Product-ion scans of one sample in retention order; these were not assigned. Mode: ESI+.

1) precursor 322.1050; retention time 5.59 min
peak(322.105, 100)
peak(312.541, 7)
peak(312.505, 15)
peak(312.476, 15)
peak(312.455, 16)
peak(312.435, 14)
peak(312.417, 16)
peak(312.402, 11)
peak(295.146, 5)
peak(153.615, 5)

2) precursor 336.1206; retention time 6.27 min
peak(336.121, 100)
peak(312.632, 10)
peak(312.606, 21)
peak(312.586, 11)
peak(312.566, 18)
peak(312.548, 6)
peak(312.532, 12)
peak(312.516, 14)
peak(312.502, 11)
peak(260.679, 6)
peak(256.547, 6)
peak(256.532, 5)
peak(159.208, 7)
peak(101.471, 5)

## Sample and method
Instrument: Q Exactive
Study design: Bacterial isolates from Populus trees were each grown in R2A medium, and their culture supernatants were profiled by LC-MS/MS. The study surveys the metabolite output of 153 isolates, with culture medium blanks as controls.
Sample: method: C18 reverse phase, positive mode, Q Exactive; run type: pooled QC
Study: Populus trees 153 microbial isolates
